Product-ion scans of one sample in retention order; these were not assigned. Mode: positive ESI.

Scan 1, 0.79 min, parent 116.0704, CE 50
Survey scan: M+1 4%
- Vs (50-100%): 70.0651
- S (15-50%): 116.0706

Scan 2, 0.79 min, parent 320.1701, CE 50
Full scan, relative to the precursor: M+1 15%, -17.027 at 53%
- Vs (50-100%): 228.4081
- S (15-50%): 228.4390
- M (4-15%): 51.1201, 52.6886, 53.4825, 57.0698, 99.1269, 112.8124, 197.0813

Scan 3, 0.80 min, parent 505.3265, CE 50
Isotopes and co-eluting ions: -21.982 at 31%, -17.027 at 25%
- Vs (50-100%): 70.0651, 133.8841, 241.7242, 260.0300

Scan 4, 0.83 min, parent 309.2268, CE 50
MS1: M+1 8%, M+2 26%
- Vs (50-100%): 59.0492, 69.0701, 70.0653, 84.0680, 97.0761, 150.0910
- S (15-50%): 81.0697, 91.0545, 95.0860, 103.9510, 268.3245

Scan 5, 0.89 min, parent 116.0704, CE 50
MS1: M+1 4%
- Vs (50-100%): 70.0650
- S (15-50%): 116.0705

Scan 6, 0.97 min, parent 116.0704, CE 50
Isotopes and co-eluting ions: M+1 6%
- Vs (50-100%): 70.0650
- S (15-50%): 116.0705

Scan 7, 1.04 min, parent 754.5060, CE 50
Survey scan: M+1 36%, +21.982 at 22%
- Vs (50-100%): 86.0964, 169.1334, 183.1491, 215.1398, 268.7420, 405.7225

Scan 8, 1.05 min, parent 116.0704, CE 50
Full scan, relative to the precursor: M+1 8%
- Vs (50-100%): 70.0650
- S (15-50%): 116.0705

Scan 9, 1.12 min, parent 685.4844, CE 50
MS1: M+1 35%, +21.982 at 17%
- Vs (50-100%): 86.0967, 183.1497
- S (15-50%): 211.1443, 342.2416

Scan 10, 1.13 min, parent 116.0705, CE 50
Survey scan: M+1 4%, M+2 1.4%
- Vs (50-100%): 70.0651
- S (15-50%): 116.0705

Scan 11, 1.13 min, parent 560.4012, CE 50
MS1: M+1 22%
- Vs (50-100%): 72.0808
- S (15-50%): 70.0650, 200.2543, 278.9218

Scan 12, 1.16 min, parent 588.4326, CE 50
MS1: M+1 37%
- Vs (50-100%): 70.0654, 86.0964
- S (15-50%): 136.0730, 153.8923, 390.7838, 535.3614

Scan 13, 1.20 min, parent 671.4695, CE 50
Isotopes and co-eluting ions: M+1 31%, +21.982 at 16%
- Vs (50-100%): 86.0967, 169.1338, 183.1482, 197.1287
- S (15-50%): 110.9434, 247.0186, 465.3890

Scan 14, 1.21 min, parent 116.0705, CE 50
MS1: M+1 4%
- Vs (50-100%): 70.0650
- S (15-50%): 116.0705

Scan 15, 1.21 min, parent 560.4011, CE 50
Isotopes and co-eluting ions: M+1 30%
- Vs (50-100%): 72.0807, 171.1491, 423.8926
- S (15-50%): 230.2908

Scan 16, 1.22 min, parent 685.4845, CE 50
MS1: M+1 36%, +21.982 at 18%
- Vs (50-100%): 86.0964, 183.1500, 203.1308
- S (15-50%): 131.1000

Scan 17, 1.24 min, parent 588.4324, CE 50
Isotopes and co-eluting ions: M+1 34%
- Vs (50-100%): 228.4101
- S (15-50%): 68.3395, 79.5182, 86.0964, 110.7695, 236.6010
- M (4-15%): 76.4741, 96.2192

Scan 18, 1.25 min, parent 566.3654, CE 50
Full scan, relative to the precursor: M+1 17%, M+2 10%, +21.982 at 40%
- Vs (50-100%): 228.4245
- S (15-50%): 75.7119, 87.6381, 92.9572, 123.7060, 291.6697, 355.3383

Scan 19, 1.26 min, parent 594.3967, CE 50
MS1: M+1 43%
- Vs (50-100%): 228.4303
- S (15-50%): 228.3981
- M (4-15%): 137.1059, 155.8472, 456.9155

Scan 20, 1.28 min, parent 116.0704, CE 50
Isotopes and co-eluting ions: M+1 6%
- Vs (50-100%): 70.0650
- S (15-50%): 116.0705

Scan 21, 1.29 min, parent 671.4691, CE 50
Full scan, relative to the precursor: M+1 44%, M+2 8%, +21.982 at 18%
- Vs (50-100%): 228.4090
- S (15-50%): 86.0965
- M (4-15%): 197.1302, 403.6663

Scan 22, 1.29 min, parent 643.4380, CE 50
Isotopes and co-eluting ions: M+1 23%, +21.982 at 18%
- Vs (50-100%): 70.0652
- S (15-50%): 77.0634, 125.1617, 210.9544

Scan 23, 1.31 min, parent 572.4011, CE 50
- Vs (50-100%): 70.0652, 86.0964
- S (15-50%): 118.8940, 121.0463, 154.8708

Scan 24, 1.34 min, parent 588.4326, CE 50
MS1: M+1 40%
- Vs (50-100%): 228.4288
- S (15-50%): 86.0964, 106.5878, 107.2751, 120.8817, 166.0766, 223.5823, 228.3978

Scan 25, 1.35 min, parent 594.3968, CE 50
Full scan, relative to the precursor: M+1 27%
- Vs (50-100%): 228.4231
- S (15-50%): 113.6890
- M (4-15%): 91.0903, 94.6954, 193.7395, 198.8666

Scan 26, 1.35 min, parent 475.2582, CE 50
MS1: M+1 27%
- Vs (50-100%): 228.4173
- M (4-15%): 88.9900, 113.4871, 120.0831, 149.9702

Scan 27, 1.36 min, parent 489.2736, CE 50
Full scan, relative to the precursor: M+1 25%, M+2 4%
- Vs (50-100%): 70.0652, 86.0965, 181.0972
- S (15-50%): 98.0567, 110.8441, 157.8280, 251.9589

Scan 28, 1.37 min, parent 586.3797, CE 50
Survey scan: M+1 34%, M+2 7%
- Vs (50-100%): 86.0962, 228.4180
- M (4-15%): 73.4477, 79.7659, 117.5024, 364.5175, 402.8700

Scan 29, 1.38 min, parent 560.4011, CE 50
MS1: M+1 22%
- Vs (50-100%): 228.4115
- S (15-50%): 515.6800
- M (4-15%): 69.9558, 72.0808, 234.7216

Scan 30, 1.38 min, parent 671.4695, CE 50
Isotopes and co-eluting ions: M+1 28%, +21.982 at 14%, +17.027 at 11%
- Vs (50-100%): 228.4026, 228.4351
- M (4-15%): 85.7676, 92.3488, 104.1468, 242.5256, 251.8429, 309.6500, 354.1073, 364.4681

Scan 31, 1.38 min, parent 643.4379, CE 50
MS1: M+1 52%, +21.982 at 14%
- Vs (50-100%): 70.0648, 115.9345
- S (15-50%): 70.0296, 279.3071

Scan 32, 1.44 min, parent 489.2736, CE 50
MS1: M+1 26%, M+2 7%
- Vs (50-100%): 86.0964, 228.4013, 228.4334
- S (15-50%): 52.6511, 54.7395, 70.0653, 80.2532, 116.1637, 181.0977, 287.4353, 299.5463

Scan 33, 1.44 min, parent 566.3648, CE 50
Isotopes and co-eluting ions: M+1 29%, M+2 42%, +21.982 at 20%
- Vs (50-100%): 228.4169
- S (15-50%): 67.8151, 462.4980
- M (4-15%): 71.1134, 84.5559, 99.5193, 410.6972

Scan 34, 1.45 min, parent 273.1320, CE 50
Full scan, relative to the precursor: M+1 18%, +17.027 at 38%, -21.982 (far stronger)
- Vs (50-100%): 70.0651, 96.0810, 273.1345
- S (15-50%): 180.0809

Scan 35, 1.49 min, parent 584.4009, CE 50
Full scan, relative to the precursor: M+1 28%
- Vs (50-100%): 228.4171
- M (4-15%): 107.6466, 112.2680, 114.1585, 132.8677, 344.2980

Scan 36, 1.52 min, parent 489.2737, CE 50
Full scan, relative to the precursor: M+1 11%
- Vs (50-100%): 70.0651, 376.2221
- S (15-50%): 86.0961, 98.0968, 112.8847, 120.0807, 282.2455, 385.1792

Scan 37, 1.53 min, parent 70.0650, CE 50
- Vs (50-100%): 70.0650
- W (0-4%): 60.0229

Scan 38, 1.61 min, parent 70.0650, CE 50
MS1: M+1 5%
- Vs (50-100%): 70.0650

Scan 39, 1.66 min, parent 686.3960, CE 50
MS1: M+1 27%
- Vs (50-100%): 86.0965, 212.0924
- S (15-50%): 72.0808, 74.8741, 138.0701, 228.1848, 485.2147

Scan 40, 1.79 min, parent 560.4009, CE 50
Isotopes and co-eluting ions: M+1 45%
- Vs (50-100%): 70.0651, 72.0806, 86.0964
- S (15-50%): 212.9026

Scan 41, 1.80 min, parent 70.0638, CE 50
- Vs (50-100%): 70.0650

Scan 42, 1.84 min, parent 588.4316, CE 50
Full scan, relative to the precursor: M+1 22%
- Vs (50-100%): 70.0650, 86.0963
- S (15-50%): 72.0806, 127.0087

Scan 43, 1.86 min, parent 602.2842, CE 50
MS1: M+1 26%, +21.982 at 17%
- Vs (50-100%): 228.4040, 228.4362
- M (4-15%): 65.5407, 69.0042, 70.0650, 70.5177, 86.0965

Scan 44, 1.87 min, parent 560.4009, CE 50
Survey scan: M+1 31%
- Vs (50-100%): 70.0651, 72.0807, 372.0367
- S (15-50%): 84.0881

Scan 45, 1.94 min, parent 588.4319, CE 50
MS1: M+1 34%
- Vs (50-100%): 86.0967, 228.4115
- S (15-50%): 70.0651, 79.7559, 81.7149, 88.1358, 132.4016, 133.9599, 148.6844

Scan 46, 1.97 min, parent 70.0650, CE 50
- Vs (50-100%): 70.0650
- W (0-4%): 58.9849

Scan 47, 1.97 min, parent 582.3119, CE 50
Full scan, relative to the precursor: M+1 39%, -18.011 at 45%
- Vs (50-100%): 70.0651, 228.4080
- S (15-50%): 94.7445, 394.5834, 562.1385
- M (4-15%): 79.8311, 90.1511, 222.5227

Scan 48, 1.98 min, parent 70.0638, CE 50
- Vs (50-100%): 70.0650
- W (0-4%): 41.0385, 43.0542, 47.9939

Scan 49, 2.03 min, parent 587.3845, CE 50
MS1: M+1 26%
- Vs (50-100%): 70.0649, 77.8902, 86.0965, 180.9303, 196.1902, 391.0057

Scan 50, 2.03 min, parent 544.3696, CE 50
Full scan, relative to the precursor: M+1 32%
- Vs (50-100%): 70.0652, 72.0806, 86.0964
- S (15-50%): 78.9403

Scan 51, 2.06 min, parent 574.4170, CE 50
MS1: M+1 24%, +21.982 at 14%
- Vs (50-100%): 228.4225
- S (15-50%): 86.0966
- M (4-15%): 64.2021, 64.8242, 70.0649, 122.3802, 439.6267

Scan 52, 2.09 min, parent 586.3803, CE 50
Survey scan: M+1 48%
- Vs (50-100%): 228.3994, 228.4305
- S (15-50%): 83.3505, 86.0966, 94.9770, 119.3766, 381.5857
- M (4-15%): 129.2511, 267.9887

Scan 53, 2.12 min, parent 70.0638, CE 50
- Vs (50-100%): 70.0650
- W (0-4%): 43.0540

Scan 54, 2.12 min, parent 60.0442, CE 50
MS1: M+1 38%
- Vs (50-100%): 43.0177, 60.0443
- W (0-4%): 42.0337

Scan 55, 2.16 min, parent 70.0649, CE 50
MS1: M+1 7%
- Vs (50-100%): 70.0650
- W (0-4%): 68.0496

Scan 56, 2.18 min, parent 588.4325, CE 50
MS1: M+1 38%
- Vs (50-100%): 228.4254
- S (15-50%): 86.0966, 228.3948
- M (4-15%): 70.0647, 72.0808, 73.1260, 91.4729, 113.4552, 134.6204

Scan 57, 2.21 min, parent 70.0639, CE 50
- Vs (50-100%): 70.0650
- W (0-4%): 43.0542

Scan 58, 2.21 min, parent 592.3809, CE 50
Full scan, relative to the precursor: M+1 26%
- Vs (50-100%): 228.4248
- S (15-50%): 70.0650, 120.0799, 122.8291, 123.6488, 267.6724

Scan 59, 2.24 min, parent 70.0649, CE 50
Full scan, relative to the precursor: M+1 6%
- Vs (50-100%): 70.0650
- W (0-4%): 41.0386

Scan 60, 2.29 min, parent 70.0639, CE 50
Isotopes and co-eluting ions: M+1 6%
- Vs (50-100%): 70.0650
- W (0-4%): 43.0541, 44.9316

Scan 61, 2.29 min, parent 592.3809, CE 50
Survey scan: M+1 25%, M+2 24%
- Vs (50-100%): 110.0714, 118.1529, 325.7652, 396.2667

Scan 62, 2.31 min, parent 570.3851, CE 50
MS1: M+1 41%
- Vs (50-100%): 228.4276
- S (15-50%): 70.0651, 86.0965
- M (4-15%): 118.2541, 137.6181, 200.0836

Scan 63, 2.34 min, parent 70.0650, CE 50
- Vs (50-100%): 70.0650
- W (0-4%): 43.0541

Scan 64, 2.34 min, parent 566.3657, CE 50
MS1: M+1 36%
- Vs (50-100%): 228.4293
- S (15-50%): 101.7631, 102.5593, 147.6152, 193.5933, 228.3982

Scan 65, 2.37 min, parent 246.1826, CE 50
- Vs (50-100%): 86.0963, 87.0996
- W (0-4%): 69.0696, 70.0732, 132.1023, 133.1056

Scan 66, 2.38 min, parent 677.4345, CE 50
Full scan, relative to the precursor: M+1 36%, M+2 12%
- Vs (50-100%): 110.0714, 251.1522, 399.0575, 421.7045

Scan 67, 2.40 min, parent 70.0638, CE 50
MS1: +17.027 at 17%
- Vs (50-100%): 70.0650
- W (0-4%): 42.0416, 43.0540

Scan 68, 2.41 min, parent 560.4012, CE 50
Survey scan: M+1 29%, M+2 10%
- Vs (50-100%): 70.0650, 72.0808
- S (15-50%): 86.0962, 171.1499

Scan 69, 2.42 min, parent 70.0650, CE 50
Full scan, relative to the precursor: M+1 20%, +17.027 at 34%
- Vs (50-100%): 70.0650
- W (0-4%): 43.0540, 61.2635

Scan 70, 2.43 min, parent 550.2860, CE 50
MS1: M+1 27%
- Vs (50-100%): 86.0962, 228.4173
- M (4-15%): 60.5753, 74.4104, 86.9848, 101.5393, 135.7859, 137.6741, 228.3914, 241.6686

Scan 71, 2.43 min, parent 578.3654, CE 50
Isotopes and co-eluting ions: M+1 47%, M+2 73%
- Vs (50-100%): 228.4186
- S (15-50%): 228.3696
- M (4-15%): 84.5002, 85.7555, 111.8284, 217.1199, 228.3195, 228.4663, 228.4780

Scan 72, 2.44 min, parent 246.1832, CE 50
- Vs (50-100%): 86.0963, 87.0996
- W (0-4%): 69.0697, 70.0731, 132.1021, 133.1051

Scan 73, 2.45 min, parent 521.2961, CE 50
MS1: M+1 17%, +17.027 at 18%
- Vs (50-100%): 228.4252
- S (15-50%): 228.3944
- M (4-15%): 91.9051, 123.9352, 128.6658, 155.6786, 166.2496, 221.3559, 327.1428

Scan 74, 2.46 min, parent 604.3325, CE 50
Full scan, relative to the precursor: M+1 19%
- Vs (50-100%): 228.4264
- S (15-50%): 70.0651, 86.0962
- M (4-15%): 85.6563, 122.4711, 151.2681, 157.8890, 162.6713, 241.4537

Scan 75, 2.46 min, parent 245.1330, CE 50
- Vs (50-100%): 86.0963
- W (0-4%): 69.0698, 132.1018, 228.4078

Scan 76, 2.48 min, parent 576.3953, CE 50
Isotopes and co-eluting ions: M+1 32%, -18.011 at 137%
- Vs (50-100%): 228.4046, 228.4369
- S (15-50%): 86.0964, 320.2386
- M (4-15%): 87.4195, 198.3532, 202.0289

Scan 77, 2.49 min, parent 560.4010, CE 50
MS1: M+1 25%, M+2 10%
- Vs (50-100%): 70.0652, 72.0809, 86.0965
- S (15-50%): 73.9832, 74.0778, 87.1098, 104.9346, 131.8274, 186.8708, 229.1542, 299.3663

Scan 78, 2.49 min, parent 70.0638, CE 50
- Vs (50-100%): 70.0650
- W (0-4%): 68.0496

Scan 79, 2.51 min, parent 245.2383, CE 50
- Vs (50-100%): 86.0963
- W (0-4%): 69.0699, 132.1019

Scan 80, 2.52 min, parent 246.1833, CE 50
- Vs (50-100%): 86.0963, 87.0996
- M (4-15%): 69.0697
- W (0-4%): 70.0731, 132.1019, 133.1049

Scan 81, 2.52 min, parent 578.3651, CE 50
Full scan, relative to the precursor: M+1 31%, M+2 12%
- Vs (50-100%): 70.0651, 105.0076, 160.0250, 251.1494

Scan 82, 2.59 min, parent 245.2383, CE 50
- Vs (50-100%): 86.0963
- M (4-15%): 69.0698
- W (0-4%): 132.1021, 228.4033, 228.4362

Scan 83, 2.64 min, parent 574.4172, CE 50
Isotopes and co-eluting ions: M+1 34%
- Vs (50-100%): 72.0809, 86.0964
- S (15-50%): 66.0388, 70.0652, 120.0956, 378.3605, 412.3447

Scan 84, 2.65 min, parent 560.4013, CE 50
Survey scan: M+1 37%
- Vs (50-100%): 70.0650, 72.0809
- S (15-50%): 81.0870, 86.0967

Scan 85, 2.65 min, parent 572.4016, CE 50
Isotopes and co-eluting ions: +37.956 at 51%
- Vs (50-100%): 228.4175
- S (15-50%): 70.0651, 86.0967
- M (4-15%): 68.5920, 122.3069, 205.5160, 209.7490, 409.4042

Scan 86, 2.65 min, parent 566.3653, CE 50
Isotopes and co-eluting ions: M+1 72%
- Vs (50-100%): 228.4231
- S (15-50%): 124.1730, 228.3341, 228.3762
- M (4-15%): 93.8629, 220.3996, 228.4835

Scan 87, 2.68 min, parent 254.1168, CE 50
- Vs (50-100%): 254.1175
- M (4-15%): 70.0650, 110.0713, 111.0746, 208.1128, 209.1216, 210.1268
- W (0-4%): 125.0708, 159.9942

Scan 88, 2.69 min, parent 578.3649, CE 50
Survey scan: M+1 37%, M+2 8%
- Vs (50-100%): 70.0650, 72.0815, 86.0965, 153.8711, 161.8975, 251.1501, 571.0219
- S (15-50%): 67.0371, 99.0348, 465.8856

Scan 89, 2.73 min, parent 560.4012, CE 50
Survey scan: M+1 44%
- Vs (50-100%): 70.0652, 228.4042, 228.4369
- S (15-50%): 70.3671, 72.0808, 137.4586, 291.8327
- M (4-15%): 61.4857, 115.4335

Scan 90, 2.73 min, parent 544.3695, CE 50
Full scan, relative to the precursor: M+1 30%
- Vs (50-100%): 70.0650
- S (15-50%): 72.0810, 86.0964, 229.1542

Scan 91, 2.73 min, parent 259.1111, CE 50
- Vs (50-100%): 70.0650
- S (15-50%): 88.0393
- M (4-15%): 84.0808, 87.3740, 205.4772, 228.4215
- W (0-4%): 62.3654, 111.7755

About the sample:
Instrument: Thermo Orbitrap Exploris 240
Run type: pooled QC
Sample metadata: material: Bacterial cells
Title: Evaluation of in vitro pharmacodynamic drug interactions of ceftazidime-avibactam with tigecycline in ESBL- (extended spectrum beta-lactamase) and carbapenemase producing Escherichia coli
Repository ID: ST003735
